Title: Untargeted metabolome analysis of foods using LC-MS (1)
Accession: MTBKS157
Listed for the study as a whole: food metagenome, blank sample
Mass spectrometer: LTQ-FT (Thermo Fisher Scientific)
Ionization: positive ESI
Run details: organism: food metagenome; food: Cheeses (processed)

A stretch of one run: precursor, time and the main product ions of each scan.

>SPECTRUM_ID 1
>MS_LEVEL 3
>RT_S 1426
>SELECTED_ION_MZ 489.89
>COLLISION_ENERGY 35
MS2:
mass=431.799, height=100
mass=426.201, height=24
mass=387.903, height=11
mass=480.598, height=7
mass=456.258, height=7
mass=452.316, height=6
mass=432.615, height=5

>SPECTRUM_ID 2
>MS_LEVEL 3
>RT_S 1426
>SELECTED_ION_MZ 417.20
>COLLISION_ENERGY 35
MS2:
mass=391.894, height=100
mass=373.692, height=13
mass=402.071, height=8
mass=396.132, height=8
mass=407.722, height=7
mass=379.298, height=6
mass=337.985, height=5
mass=384.813, height=5
mass=371.311, height=5
mass=348.561, height=4

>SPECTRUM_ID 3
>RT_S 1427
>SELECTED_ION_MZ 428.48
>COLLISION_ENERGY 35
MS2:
mass=417.185, height=100
mass=391.968, height=98
mass=384.968, height=49
mass=379.765, height=27
mass=396.100, height=20
mass=337.039, height=11
mass=412.921, height=9
mass=338.144, height=7
mass=347.319, height=7
mass=227.167, height=6
mass=367.847, height=6
mass=244.172, height=6
mass=373.418, height=6
mass=374.152, height=5

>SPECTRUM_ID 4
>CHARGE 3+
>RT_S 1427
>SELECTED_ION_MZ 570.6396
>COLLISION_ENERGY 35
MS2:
mass=512.940, height=100
mass=734.240, height=73
mass=647.219, height=45
mass=509.563, height=14
mass=725.330, height=11
mass=521.784, height=10
mass=507.119, height=10
mass=244.106, height=10
mass=693.552, height=8
mass=464.157, height=6
mass=735.185, height=5

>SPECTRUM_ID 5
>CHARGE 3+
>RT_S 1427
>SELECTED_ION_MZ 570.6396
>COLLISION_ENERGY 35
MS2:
mass=512.985, height=100
mass=734.044, height=49
mass=734.705, height=36
mass=647.230, height=34
mass=509.583, height=15
mass=522.295, height=13
mass=507.227, height=11
mass=244.218, height=9
mass=693.483, height=6
mass=725.837, height=5
mass=725.096, height=5

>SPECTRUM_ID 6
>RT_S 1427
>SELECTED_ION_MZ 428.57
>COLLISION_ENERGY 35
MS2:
mass=392.068, height=100
mass=417.102, height=74
mass=385.114, height=52
mass=379.937, height=32
mass=380.834, height=29
mass=419.739, height=13
mass=412.980, height=11
mass=387.950, height=8
mass=396.682, height=7
mass=336.923, height=7
mass=338.240, height=7
mass=386.170, height=6
mass=227.171, height=6
mass=244.171, height=5

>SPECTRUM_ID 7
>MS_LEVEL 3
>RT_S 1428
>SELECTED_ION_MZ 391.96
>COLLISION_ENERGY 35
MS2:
mass=385.059, height=100
mass=380.690, height=23
mass=341.505, height=19
mass=348.635, height=14
mass=347.310, height=9
mass=302.206, height=9
mass=327.915, height=6

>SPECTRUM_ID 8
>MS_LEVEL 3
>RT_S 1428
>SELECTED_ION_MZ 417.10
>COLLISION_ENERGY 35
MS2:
mass=391.941, height=100
mass=407.646, height=20
mass=336.934, height=17
mass=338.110, height=17
mass=396.137, height=17
mass=373.785, height=15
mass=390.702, height=10
mass=371.477, height=4

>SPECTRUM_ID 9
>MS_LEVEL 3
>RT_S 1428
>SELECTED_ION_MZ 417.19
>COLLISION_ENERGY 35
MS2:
mass=391.994, height=100
mass=392.844, height=6
mass=407.731, height=6
mass=373.832, height=6
mass=396.144, height=5

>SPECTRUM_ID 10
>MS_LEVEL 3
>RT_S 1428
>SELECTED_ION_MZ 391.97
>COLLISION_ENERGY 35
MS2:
mass=385.072, height=100
mass=348.552, height=23
mass=338.369, height=19
mass=363.895, height=9
mass=367.928, height=8
mass=328.042, height=8
mass=260.304, height=5

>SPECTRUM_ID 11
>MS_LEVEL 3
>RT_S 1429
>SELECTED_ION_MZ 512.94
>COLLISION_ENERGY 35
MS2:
mass=464.250, height=100
mass=244.220, height=64
mass=501.179, height=25
mass=436.639, height=17
mass=351.416, height=17
mass=488.940, height=14
mass=501.866, height=13
mass=498.070, height=13
mass=489.633, height=12
mass=497.391, height=8
mass=251.121, height=8
mass=382.240, height=8
mass=450.529, height=7
mass=507.626, height=7

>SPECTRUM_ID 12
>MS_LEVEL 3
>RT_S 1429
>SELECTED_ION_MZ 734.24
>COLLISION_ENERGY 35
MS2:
mass=647.227, height=100
mass=638.455, height=16
mass=725.349, height=14
mass=716.742, height=10
mass=677.671, height=5
mass=583.438, height=5
